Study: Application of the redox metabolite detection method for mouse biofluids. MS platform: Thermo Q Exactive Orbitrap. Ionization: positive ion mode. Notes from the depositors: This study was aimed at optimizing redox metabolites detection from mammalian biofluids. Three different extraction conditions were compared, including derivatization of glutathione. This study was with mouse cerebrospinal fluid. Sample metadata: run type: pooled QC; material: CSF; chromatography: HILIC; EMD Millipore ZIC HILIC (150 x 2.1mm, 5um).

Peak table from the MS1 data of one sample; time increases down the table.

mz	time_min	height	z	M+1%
556.441	2.53	3.5e4	-	-
172.181	2.53	3.3e4	-	-
295.120	2.55	9.7e4	-	-
308.952	2.55	8.1e4	-	-
209.073	2.55	7.2e4	-	-
226.099	2.55	7.2e4	-	-
238.086	2.55	6.6e4	-	-
207.038	2.55	5.4e4	-	-
221.120	2.55	5.3e4	-	-
179.043	2.55	5.1e4	-	-
97.991	2.55	3.8e4	-	-
214.071	2.55	3.0e4	-	-
118.068	2.55	2.9e4	-	-
289.273	2.55	2.8e4	-	-
244.091	2.58	8.6e4	-	-
151.031	2.58	7.4e4	-	-
143.040	2.58	5.4e4	-	-
147.101	2.58	4.5e4	-	-
417.040	2.58	4.0e4	-	-
193.122	2.58	3.8e4	-	-
185.128	2.58	3.8e4	-	-
148.060	2.58	3.5e4	-	-
139.018	2.58	3.0e4	-	-
160.181	2.58	3.0e4	-	-
612.180	2.58	3.0e4	-	-
445.119	2.58	2.9e4	-	-
306.300	2.58	2.9e4	-	-
91.054	2.58	2.8e4	-	-
466.409	2.58	2.6e4	-	-
226.071	2.60	8.2e4	-	-
177.112	2.60	7.4e4	-	-
383.995	2.60	6.5e4	-	-
295.237	2.60	5.6e4	-	-
139.087	2.60	5.4e4	-	-
149.060	2.60	3.7e4	-	-
795.724	2.60	2.9e4	-	-
221.102	2.63	9.6e4	-	-
240.106	2.63	9.5e4	-	-
222.109	2.63	8.1e4	-	-
758.219	2.63	3.9e4	-	-
